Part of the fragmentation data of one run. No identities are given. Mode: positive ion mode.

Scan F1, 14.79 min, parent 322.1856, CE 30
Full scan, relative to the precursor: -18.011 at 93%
#m/z (Th)	RelativeIntensity
55.556	0.768
69.101	1.000
101.270	0.830
104.392	0.762
111.124	0.763
116.126	0.719

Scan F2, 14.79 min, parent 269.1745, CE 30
#m/z (Th)	RelativeIntensity
50.389	0.827
69.084	0.989
75.078	0.823
76.551	0.902
81.337	1.000
144.520	0.972

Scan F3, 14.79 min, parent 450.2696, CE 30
#m/z (Th)	RelativeIntensity
59.060	0.533
88.112	1.000
114.491	0.467
166.458	0.473
185.412	0.514
220.084	0.487
245.394	0.465
287.433	0.471

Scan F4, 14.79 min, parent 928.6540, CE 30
#m/z (Th)	RelativeIntensity
102.091	1.000
123.117	0.415
202.107	0.380
340.319	0.701
928.645	0.427

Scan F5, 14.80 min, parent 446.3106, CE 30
#m/z (Th)	RelativeIntensity
88.112	1.000
97.064	0.406
102.127	0.341
192.189	0.343
197.899	0.397

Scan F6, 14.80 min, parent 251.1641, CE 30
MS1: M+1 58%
#m/z (Th)	RelativeIntensity
113.521	1.000
184.652	0.722
210.665	0.854

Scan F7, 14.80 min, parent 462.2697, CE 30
#m/z (Th)	RelativeIntensity
65.053	1.000
88.112	0.943
137.911	0.934
158.908	0.963
184.968	0.991

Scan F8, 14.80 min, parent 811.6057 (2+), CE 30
#m/z (Th)	RelativeIntensity
184.073	1.000
504.346	0.061
518.361	0.054
639.532	0.106
640.539	0.042
763.520	0.066
764.531	0.050
800.622	0.063
822.596	0.138
823.604	0.055

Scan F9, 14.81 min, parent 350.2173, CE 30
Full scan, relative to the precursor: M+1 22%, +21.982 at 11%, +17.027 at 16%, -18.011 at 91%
#m/z (Th)	RelativeIntensity
52.896	1.000
137.096	0.900
149.972	0.877
188.096	0.935

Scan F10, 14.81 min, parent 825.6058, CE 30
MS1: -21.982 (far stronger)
#m/z (Th)	RelativeIntensity
184.073	1.000
519.760	0.031
542.969	0.036
775.829	0.030

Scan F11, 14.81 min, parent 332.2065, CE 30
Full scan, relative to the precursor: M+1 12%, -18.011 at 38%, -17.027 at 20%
#m/z (Th)	RelativeIntensity
80.034	0.668
88.112	1.000
101.059	0.835
114.919	0.713

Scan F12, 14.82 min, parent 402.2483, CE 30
#m/z (Th)	RelativeIntensity
54.032	0.476
56.989	0.417
68.008	0.395
88.112	1.000
102.128	0.565

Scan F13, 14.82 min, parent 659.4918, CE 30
#m/z (Th)	RelativeIntensity
89.060	0.514
97.101	0.666
111.117	0.534
113.059	0.436
123.117	0.469
133.086	0.618
368.352	1.000
384.386	0.354
505.371	0.382
659.497	0.656

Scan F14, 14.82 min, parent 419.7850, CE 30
#m/z (Th)	RelativeIntensity
59.060	1.000
87.074	0.527
91.703	0.535
114.659	0.526
321.212	0.670

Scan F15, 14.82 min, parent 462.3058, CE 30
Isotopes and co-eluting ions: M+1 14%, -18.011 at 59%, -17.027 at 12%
#m/z (Th)	RelativeIntensity
74.074	0.427
88.112	1.000
102.128	0.431
178.092	0.464
218.791	0.464

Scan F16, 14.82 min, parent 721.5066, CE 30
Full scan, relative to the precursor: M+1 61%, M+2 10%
#m/z (Th)	RelativeIntensity
80.969	0.714
83.059	0.922
182.005	1.000
314.053	0.822
408.374	0.898
520.688	0.940

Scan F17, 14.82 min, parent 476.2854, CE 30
#m/z (Th)	RelativeIntensity
79.083	0.600
88.112	1.000
282.196	0.560
366.916	0.624

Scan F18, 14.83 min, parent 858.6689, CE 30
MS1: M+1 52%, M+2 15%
#m/z (Th)	RelativeIntensity
138.115	0.011
153.097	0.014
166.122	0.014
177.138	0.013
184.052	0.028
184.073	1.000
184.095	0.024
800.617	0.067

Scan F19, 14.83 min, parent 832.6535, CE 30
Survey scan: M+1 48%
#m/z (Th)	RelativeIntensity
91.336	0.088
91.681	0.087
132.014	0.085
140.099	0.095
184.073	1.000

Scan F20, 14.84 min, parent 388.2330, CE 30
#m/z (Th)	RelativeIntensity
58.603	0.165
88.112	1.000
104.104	0.161
147.908	0.167
179.775	0.140

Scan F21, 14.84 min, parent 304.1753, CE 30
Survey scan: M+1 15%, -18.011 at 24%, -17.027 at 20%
#m/z (Th)	RelativeIntensity
54.358	0.910
79.398	1.000
109.064	0.856
155.498	0.959
176.192	0.864

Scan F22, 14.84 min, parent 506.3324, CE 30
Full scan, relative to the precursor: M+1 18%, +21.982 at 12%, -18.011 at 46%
#m/z (Th)	RelativeIntensity
88.112	1.000
113.586	0.353
149.771	0.333
205.050	0.374
242.732	0.313

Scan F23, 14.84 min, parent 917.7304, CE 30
#m/z (Th)	RelativeIntensity
163.814	0.088
184.073	1.000
223.036	0.099
298.744	0.091
300.015	0.120
301.011	0.168
398.156	0.109
504.345	0.172
518.360	0.120
857.528	0.106

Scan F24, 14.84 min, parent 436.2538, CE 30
#m/z (Th)	RelativeIntensity
71.085	0.148
81.913	0.074
149.023	1.000
167.035	0.188

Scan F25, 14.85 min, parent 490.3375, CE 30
#m/z (Th)	RelativeIntensity
59.061	0.625
88.112	1.000
138.902	0.285
179.908	0.313

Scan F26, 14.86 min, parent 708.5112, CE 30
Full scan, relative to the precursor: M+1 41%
#m/z (Th)	RelativeIntensity
139.047	0.043
439.204	0.159
495.267	0.865
496.269	0.105
551.328	1.000
552.330	0.120
607.390	0.762
608.389	0.064
663.452	0.380
664.454	0.058

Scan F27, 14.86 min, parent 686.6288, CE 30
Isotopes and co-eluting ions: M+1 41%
#m/z (Th)	RelativeIntensity
101.928	0.905
142.013	0.950
233.191	0.845
332.996	1.000

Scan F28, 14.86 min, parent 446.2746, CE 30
#m/z (Th)	RelativeIntensity
65.781	0.203
66.342	0.212
88.112	1.000
102.127	0.320
329.164	0.277

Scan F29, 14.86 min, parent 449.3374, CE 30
#m/z (Th)	RelativeIntensity
59.060	0.644
60.081	0.394
88.112	1.000

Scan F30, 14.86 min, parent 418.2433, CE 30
#m/z (Th)	RelativeIntensity
74.096	0.326
88.112	1.000
104.403	0.320
104.687	0.281
176.304	0.301
371.475	0.289

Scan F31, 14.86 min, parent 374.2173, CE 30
#m/z (Th)	RelativeIntensity
59.060	0.401
74.096	0.989
88.112	1.000
103.136	0.453
194.046	0.415

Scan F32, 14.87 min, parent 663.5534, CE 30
#m/z (Th)	RelativeIntensity
383.142	0.037
439.203	0.273
440.205	0.015
495.266	1.000
496.268	0.128
551.329	0.591
552.334	0.054
607.390	0.229
608.392	0.024
663.557	0.398

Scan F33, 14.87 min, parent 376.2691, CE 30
#m/z (Th)	RelativeIntensity
59.060	0.599
88.112	1.000
97.064	0.293
181.885	0.316
236.734	0.305

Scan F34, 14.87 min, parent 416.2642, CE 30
#m/z (Th)	RelativeIntensity
53.013	0.309
59.060	0.431
61.894	0.322
77.898	0.312
88.112	1.000
257.148	0.326

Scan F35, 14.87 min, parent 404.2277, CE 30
#m/z (Th)	RelativeIntensity
88.112	1.000
147.646	0.293
151.013	0.277
217.320	0.310

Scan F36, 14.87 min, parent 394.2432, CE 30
#m/z (Th)	RelativeIntensity
111.079	0.984
195.122	1.000
195.768	0.794
356.310	0.934

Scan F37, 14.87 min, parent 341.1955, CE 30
#m/z (Th)	RelativeIntensity
107.621	0.826
129.059	0.783
297.622	1.000

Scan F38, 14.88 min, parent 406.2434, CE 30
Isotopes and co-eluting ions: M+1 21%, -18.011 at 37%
#m/z (Th)	RelativeIntensity
88.112	1.000
116.972	0.580
187.018	0.547
314.086	0.541

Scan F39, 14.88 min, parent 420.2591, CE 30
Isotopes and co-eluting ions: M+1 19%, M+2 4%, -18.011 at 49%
#m/z (Th)	RelativeIntensity
53.698	0.479
58.354	0.514
59.061	1.000
59.794	0.587
74.749	0.632
88.112	0.762
105.511	0.540
176.784	0.514
182.389	0.518
203.274	0.577

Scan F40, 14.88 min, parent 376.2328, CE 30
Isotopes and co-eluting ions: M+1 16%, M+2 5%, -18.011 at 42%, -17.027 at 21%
#m/z (Th)	RelativeIntensity
59.060	0.521
88.112	1.000
95.085	0.361
102.986	0.355
117.946	0.419
156.852	0.405
289.113	0.388

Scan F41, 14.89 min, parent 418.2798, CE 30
#m/z (Th)	RelativeIntensity
59.060	0.454
61.892	0.246
62.147	0.242
88.112	1.000
328.606	0.243
385.591	0.226

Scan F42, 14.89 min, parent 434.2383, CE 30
#m/z (Th)	RelativeIntensity
74.097	0.401
88.112	1.000
132.962	0.345
147.129	0.418
167.890	0.435
194.003	0.401

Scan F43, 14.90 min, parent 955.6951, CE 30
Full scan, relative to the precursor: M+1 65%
#m/z (Th)	RelativeIntensity
198.053	0.260
268.264	0.367
282.073	0.294
300.085	0.440
484.710	0.198
574.338	0.214
594.812	0.216
638.604	1.000
639.609	0.292

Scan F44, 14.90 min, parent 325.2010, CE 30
#m/z (Th)	RelativeIntensity
59.881	0.770
121.101	1.000

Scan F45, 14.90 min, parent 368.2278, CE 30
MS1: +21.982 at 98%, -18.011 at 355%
#m/z (Th)	RelativeIntensity
62.985	0.883
81.875	0.937
108.030	0.873
142.841	0.937
359.204	1.000

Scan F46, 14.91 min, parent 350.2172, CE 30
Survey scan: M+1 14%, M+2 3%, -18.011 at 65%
#m/z (Th)	RelativeIntensity
62.265	0.909
82.751	0.837
97.065	0.889
97.724	0.963
181.818	1.000
263.087	0.890

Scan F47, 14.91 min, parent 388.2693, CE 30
#m/z (Th)	RelativeIntensity
88.112	1.000
122.831	0.158
124.155	0.142
165.818	0.127

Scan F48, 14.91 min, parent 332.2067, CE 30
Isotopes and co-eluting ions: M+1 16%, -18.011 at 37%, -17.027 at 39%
#m/z (Th)	RelativeIntensity
66.494	0.563
88.112	1.000
90.431	0.572
121.103	0.639
121.116	0.562

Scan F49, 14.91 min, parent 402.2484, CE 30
#m/z (Th)	RelativeIntensity
88.112	1.000
102.128	0.538
139.057	0.313
318.081	0.328

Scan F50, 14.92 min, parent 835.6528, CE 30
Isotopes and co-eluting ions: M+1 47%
#m/z (Th)	RelativeIntensity
102.055	0.645
138.035	0.064
184.074	0.101
591.572	1.000
592.566	0.123

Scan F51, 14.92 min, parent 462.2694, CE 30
#m/z (Th)	RelativeIntensity
88.112	1.000
101.870	0.451
102.127	0.969
115.075	0.471

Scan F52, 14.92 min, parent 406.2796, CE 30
#m/z (Th)	RelativeIntensity
56.132	0.431
73.608	0.394
88.112	1.000
102.128	0.506
110.298	0.396
151.616	0.412
313.620	0.538
329.049	0.382

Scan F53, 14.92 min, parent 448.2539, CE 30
#m/z (Th)	RelativeIntensity
59.060	0.169
62.184	0.147
67.175	0.161
70.171	0.174
72.246	0.165
84.077	0.157
88.112	1.000
104.383	0.154
140.366	0.157
348.621	0.159

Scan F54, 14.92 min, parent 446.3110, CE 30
#m/z (Th)	RelativeIntensity
72.976	0.233
88.112	1.000
102.128	0.403
305.324	0.240

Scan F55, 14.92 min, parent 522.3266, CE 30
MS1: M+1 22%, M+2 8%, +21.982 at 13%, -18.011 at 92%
#m/z (Th)	RelativeIntensity
66.140	0.414
88.112	1.000
103.361	0.423
179.963	0.469
290.454	0.408
343.484	0.400
353.527	0.479

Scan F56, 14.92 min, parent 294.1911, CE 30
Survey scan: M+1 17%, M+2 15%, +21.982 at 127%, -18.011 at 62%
#m/z (Th)	RelativeIntensity
63.958	0.822
80.102	0.904
134.881	1.000
207.204	0.974

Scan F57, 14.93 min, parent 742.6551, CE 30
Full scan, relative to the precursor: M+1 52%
#m/z (Th)	RelativeIntensity
88.112	1.000
89.115	0.110
199.253	0.035
281.129	0.029
602.565	0.033
603.534	0.155
618.357	0.037
730.712	0.034

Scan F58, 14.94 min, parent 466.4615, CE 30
#m/z (Th)	RelativeIntensity
83.898	0.068
88.111	0.063
97.065	0.074
158.140	0.084
283.262	0.072
466.462	1.000

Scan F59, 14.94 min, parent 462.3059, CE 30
#m/z (Th)	RelativeIntensity
59.060	0.645
68.999	0.432
88.112	0.708
102.128	1.000
171.839	0.411
299.870	0.460
334.298	0.526
373.200	0.405

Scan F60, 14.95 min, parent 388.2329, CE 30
#m/z (Th)	RelativeIntensity
56.236	0.184
58.856	0.198
59.060	0.315
61.968	0.236
88.112	1.000

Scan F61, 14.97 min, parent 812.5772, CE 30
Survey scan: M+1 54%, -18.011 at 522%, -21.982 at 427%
#m/z (Th)	RelativeIntensity
120.966	0.183
124.037	0.066
163.832	0.031
184.052	0.035
184.073	1.000
222.013	0.902
276.195	0.030
591.570	0.073
629.564	0.030
711.535	0.046

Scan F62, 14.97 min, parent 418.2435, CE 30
#m/z (Th)	RelativeIntensity
59.060	0.375
67.026	0.277
73.948	0.257
74.097	0.271
88.112	1.000
138.911	0.282
141.118	0.294

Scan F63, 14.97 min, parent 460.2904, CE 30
#m/z (Th)	RelativeIntensity
59.060	0.440
88.112	0.983
102.128	0.391
119.086	0.868
159.065	1.000
313.282	0.318
383.317	0.809
440.001	0.304

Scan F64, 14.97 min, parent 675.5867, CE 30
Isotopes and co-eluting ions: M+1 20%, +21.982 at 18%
#m/z (Th)	RelativeIntensity
113.060	1.000
285.246	0.775
370.135	0.695
663.360	0.654

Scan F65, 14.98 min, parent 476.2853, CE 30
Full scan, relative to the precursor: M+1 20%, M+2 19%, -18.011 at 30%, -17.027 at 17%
#m/z (Th)	RelativeIntensity
59.060	0.399
88.112	1.000
112.094	0.338
330.738	0.350
364.800	0.366

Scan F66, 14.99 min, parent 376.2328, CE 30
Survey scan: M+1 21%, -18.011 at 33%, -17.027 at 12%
#m/z (Th)	RelativeIntensity
88.112	1.000
97.064	0.258
150.058	0.278
213.939	0.288

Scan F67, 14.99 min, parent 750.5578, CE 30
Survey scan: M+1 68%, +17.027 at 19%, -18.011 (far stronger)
#m/z (Th)	RelativeIntensity
88.112	1.000
95.086	0.046
109.101	0.041
120.966	0.132
164.008	0.184
441.237	0.054
587.538	0.052
609.523	0.046
707.500	0.151
708.513	0.052

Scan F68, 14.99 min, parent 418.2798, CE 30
#m/z (Th)	RelativeIntensity
59.060	0.589
88.112	1.000
186.875	0.360
295.953	0.444

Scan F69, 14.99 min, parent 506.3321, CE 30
#m/z (Th)	RelativeIntensity
59.060	0.303
88.112	1.000
97.064	0.341
99.044	0.438
163.196	0.256
276.243	0.271
384.912	0.284
482.250	0.287

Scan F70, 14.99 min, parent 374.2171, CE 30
#m/z (Th)	RelativeIntensity
63.005	0.322
68.381	0.363
88.112	1.000
101.060	0.339
112.225	0.363
287.424	0.350

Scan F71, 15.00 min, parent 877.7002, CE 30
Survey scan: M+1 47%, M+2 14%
#m/z (Th)	RelativeIntensity
108.001	0.856
109.709	0.820
211.788	0.795
256.475	1.000

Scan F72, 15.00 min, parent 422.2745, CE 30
#m/z (Th)	RelativeIntensity
102.092	0.047
207.872	0.028
283.264	0.115
340.321	1.000

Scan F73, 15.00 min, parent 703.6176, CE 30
#m/z (Th)	RelativeIntensity
83.084	0.205
133.086	0.286
325.274	0.225
339.290	0.608
340.294	1.000

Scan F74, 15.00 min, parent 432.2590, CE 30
#m/z (Th)	RelativeIntensity
59.060	0.226
88.112	1.000
422.992	0.152
427.818	0.175

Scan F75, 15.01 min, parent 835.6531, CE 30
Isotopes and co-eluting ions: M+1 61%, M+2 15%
#m/z (Th)	RelativeIntensity
89.957	0.129
102.055	0.751
112.997	0.105
230.100	0.115
591.572	1.000
619.568	0.230
817.796	0.135

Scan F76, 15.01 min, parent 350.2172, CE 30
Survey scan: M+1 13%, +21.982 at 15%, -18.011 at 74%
#m/z (Th)	RelativeIntensity
76.092	0.887
91.484	0.914
144.938	0.841
187.151	0.985
264.393	1.000

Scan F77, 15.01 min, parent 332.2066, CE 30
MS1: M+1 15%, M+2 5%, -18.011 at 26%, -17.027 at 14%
#m/z (Th)	RelativeIntensity
88.112	1.000
91.699	0.746
100.017	0.604
101.707	0.608
292.429	0.667

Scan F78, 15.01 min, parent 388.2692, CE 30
#m/z (Th)	RelativeIntensity
55.099	0.153
73.197	0.132
75.361	0.120
88.112	1.000
88.307	0.129
96.268	0.136
99.340	0.115
241.261	0.135

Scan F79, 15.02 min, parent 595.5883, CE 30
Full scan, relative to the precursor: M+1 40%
#m/z (Th)	RelativeIntensity
63.994	0.713
88.111	0.812
113.880	0.671
276.037	1.000

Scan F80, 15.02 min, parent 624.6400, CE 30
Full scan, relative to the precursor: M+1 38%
#m/z (Th)	RelativeIntensity
77.256	0.138
88.112	1.000
93.496	0.118
154.923	0.136
321.562	0.125
338.264	0.128

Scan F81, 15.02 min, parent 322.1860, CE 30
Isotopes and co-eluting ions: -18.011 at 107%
#m/z (Th)	RelativeIntensity
57.232	0.773
76.901	0.862
81.785	0.864
84.480	0.943
97.593	1.000

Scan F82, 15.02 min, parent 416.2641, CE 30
#m/z (Th)	RelativeIntensity
57.060	0.250
74.097	0.275
88.112	1.000
102.128	0.254

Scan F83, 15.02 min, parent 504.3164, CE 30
#m/z (Th)	RelativeIntensity
59.060	0.369
88.112	1.000
102.128	0.495
316.961	0.258

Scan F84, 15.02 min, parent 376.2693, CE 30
#m/z (Th)	RelativeIntensity
59.060	0.448
74.097	0.314
88.112	1.000
97.065	0.345
123.081	0.344
169.994	0.261
260.182	0.312

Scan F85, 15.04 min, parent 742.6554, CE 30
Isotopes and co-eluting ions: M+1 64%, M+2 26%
#m/z (Th)	RelativeIntensity
88.112	1.000
179.875	0.328
196.908	0.277
364.293	0.303
601.531	0.398

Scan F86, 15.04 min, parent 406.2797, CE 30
#m/z (Th)	RelativeIntensity
57.998	0.500
88.112	1.000
97.065	0.671
121.982	0.511
398.916	0.604

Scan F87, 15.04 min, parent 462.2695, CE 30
#m/z (Th)	RelativeIntensity
59.061	0.353
88.112	1.000
102.127	0.782
113.059	0.442
166.826	0.327
288.909	0.343
320.017	0.342
346.843	0.352
365.917	0.373
381.112	0.348

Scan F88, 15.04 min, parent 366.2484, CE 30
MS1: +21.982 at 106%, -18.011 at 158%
#m/z (Th)	RelativeIntensity
119.446	1.000
209.739	0.897

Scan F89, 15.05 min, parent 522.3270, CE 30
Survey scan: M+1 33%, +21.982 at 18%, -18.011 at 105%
#m/z (Th)	RelativeIntensity
79.058	0.515
83.880	0.520
88.112	1.000
111.248	0.564
202.674	0.512
293.450	0.644

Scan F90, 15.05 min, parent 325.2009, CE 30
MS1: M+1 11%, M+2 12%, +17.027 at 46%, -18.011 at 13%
#m/z (Th)	RelativeIntensity
63.129	0.820
77.900	0.798
94.676	0.982
123.081	1.000
125.215	0.860

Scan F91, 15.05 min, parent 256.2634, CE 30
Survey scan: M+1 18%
#m/z (Th)	RelativeIntensity
53.138	0.127
58.495	0.129
58.665	0.123
148.026	0.131
160.238	0.130
170.794	0.115
256.264	1.000

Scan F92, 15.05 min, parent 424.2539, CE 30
#m/z (Th)	RelativeIntensity
89.060	0.945
156.804	0.933
394.926	0.867
415.742	1.000

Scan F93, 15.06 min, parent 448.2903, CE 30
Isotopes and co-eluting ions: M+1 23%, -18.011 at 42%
#m/z (Th)	RelativeIntensity
59.060	0.130
88.112	1.000
99.044	0.166
102.128	0.195

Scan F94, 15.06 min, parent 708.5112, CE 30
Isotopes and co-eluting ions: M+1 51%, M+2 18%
#m/z (Th)	RelativeIntensity
149.027	0.051
439.204	0.103
495.265	0.676
496.266	0.057
551.328	1.000
552.338	0.111
607.390	0.800
608.391	0.125
663.453	0.540
664.464	0.049

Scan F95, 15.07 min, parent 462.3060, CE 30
#m/z (Th)	RelativeIntensity
59.060	0.419
66.062	0.366
75.019	0.401
88.112	1.000
90.099	0.451
99.044	0.577
102.128	0.535
104.947	0.385
257.160	0.413

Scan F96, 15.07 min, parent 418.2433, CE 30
#m/z (Th)	RelativeIntensity
57.801	0.364
76.513	0.370
88.112	1.000
97.444	0.383
110.769	0.427
113.089	0.362
155.832	0.378

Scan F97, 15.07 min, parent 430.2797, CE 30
#m/z (Th)	RelativeIntensity
71.045	0.343
88.112	1.000
121.366	0.364
187.604	0.440
326.463	0.335

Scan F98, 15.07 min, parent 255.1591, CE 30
#m/z (Th)	RelativeIntensity
51.919	0.845
69.085	0.925
104.409	0.779
111.044	1.000
124.675	0.893

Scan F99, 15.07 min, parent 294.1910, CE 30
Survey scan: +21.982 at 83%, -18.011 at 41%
#m/z (Th)	RelativeIntensity
61.155	0.971
75.584	0.907
94.236	1.000
101.857	0.808

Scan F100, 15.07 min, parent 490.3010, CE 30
#m/z (Th)	RelativeIntensity
54.523	0.272
59.120	0.284
61.569	0.306
70.148	0.319
84.458	0.290
85.645	0.328
88.112	1.000
119.711	0.317
334.526	0.309
406.875	0.284

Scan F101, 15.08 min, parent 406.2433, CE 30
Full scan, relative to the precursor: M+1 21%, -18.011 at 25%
#m/z (Th)	RelativeIntensity
57.169	0.458
59.245	0.486
88.112	1.000
92.169	0.495
130.264	0.474

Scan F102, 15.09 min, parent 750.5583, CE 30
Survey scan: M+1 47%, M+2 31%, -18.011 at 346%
#m/z (Th)	RelativeIntensity
88.112	1.000
109.101	0.020
120.967	0.022
164.009	0.042
166.131	0.020
374.211	0.019
407.011	0.016
441.239	0.021
679.405	0.019
707.499	0.032

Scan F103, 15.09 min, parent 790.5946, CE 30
#m/z (Th)	RelativeIntensity
86.096	0.020
124.999	0.012
164.008	0.015
184.073	1.000
185.077	0.020
651.535	0.018

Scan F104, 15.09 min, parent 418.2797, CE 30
#m/z (Th)	RelativeIntensity
59.060	0.514
71.877	0.317
74.097	0.400
88.112	1.000
199.025	0.285
250.958	0.383
355.932	0.298

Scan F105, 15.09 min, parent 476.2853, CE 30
#m/z (Th)	RelativeIntensity
59.060	0.902
88.112	1.000
93.010	0.463
102.127	0.596
104.005	0.439
207.068	0.460
422.402	0.504

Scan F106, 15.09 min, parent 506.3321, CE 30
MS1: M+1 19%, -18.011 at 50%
#m/z (Th)	RelativeIntensity
88.112	1.000
128.918	0.255
263.784	0.249
271.192	0.251
347.348	0.248

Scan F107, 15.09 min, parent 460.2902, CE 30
#m/z (Th)	RelativeIntensity
59.060	0.480
71.949	0.329
86.887	0.327
88.112	0.811
102.128	0.388
119.085	0.824
159.065	0.983
294.340	0.348
383.317	1.000

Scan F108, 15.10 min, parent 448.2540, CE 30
#m/z (Th)	RelativeIntensity
59.060	0.135
88.112	1.000
101.089	0.127
322.240	0.163

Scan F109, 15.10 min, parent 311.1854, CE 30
#m/z (Th)	RelativeIntensity
61.126	1.000
123.080	1.000

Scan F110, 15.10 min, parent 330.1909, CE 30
#m/z (Th)	RelativeIntensity
68.729	0.734
83.776	0.782
87.311	0.712
88.112	1.000
169.088	0.692
256.737	0.589

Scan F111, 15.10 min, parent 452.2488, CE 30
#m/z (Th)	RelativeIntensity
88.112	1.000
99.044	0.496
104.105	0.462
121.990	0.493
133.086	0.987
239.151	0.855
263.914	0.558

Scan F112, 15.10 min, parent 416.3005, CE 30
#m/z (Th)	RelativeIntensity
66.578	0.243
68.240	0.248
79.192	0.252
88.112	1.000
101.313	0.239
102.127	0.315
130.199	0.323
231.549	0.248

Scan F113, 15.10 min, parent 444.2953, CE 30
#m/z (Th)	RelativeIntensity
59.060	0.430
66.016	0.328
88.112	1.000
102.128	0.673

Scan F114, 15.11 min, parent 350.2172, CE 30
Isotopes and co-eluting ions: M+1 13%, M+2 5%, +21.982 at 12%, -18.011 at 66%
#m/z (Th)	RelativeIntensity
101.692	0.780
118.306	1.000
190.785	0.942
314.294	0.720

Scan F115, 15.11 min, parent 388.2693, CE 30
#m/z (Th)	RelativeIntensity
54.652	0.196
76.857	0.195
88.112	1.000
98.248	0.211
147.435	0.214
174.520	0.215
182.347	0.220
211.564	0.233
306.614	0.205
326.445	0.244

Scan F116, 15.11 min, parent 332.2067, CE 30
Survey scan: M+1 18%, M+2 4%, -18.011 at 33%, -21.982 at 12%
#m/z (Th)	RelativeIntensity
55.915	0.518
88.112	1.000
169.086	0.909
179.068	0.471
179.087	0.566

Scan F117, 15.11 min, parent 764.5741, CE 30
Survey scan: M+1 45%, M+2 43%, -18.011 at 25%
#m/z (Th)	RelativeIntensity
102.127	1.000
184.074	0.123
207.086	0.046
655.651	0.049

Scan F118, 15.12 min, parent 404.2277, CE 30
#m/z (Th)	RelativeIntensity
59.060	0.511
74.096	0.272
78.991	0.271
88.112	1.000
182.958	0.290
214.781	0.312

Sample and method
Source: Caenorhabditis elegans
Instrument: Thermo Orbitrap ID-X Tribrid
Study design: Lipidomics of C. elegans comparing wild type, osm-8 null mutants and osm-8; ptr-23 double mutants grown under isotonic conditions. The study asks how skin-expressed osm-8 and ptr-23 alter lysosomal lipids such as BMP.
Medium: NGM plates with OP50, 51 mM NaCl
Genotype: osm-8(dr170) mutant
Time: day 1 adult
Material: whole worms (day 1 adults)
Method: positive mode lipidomics, C18
Project: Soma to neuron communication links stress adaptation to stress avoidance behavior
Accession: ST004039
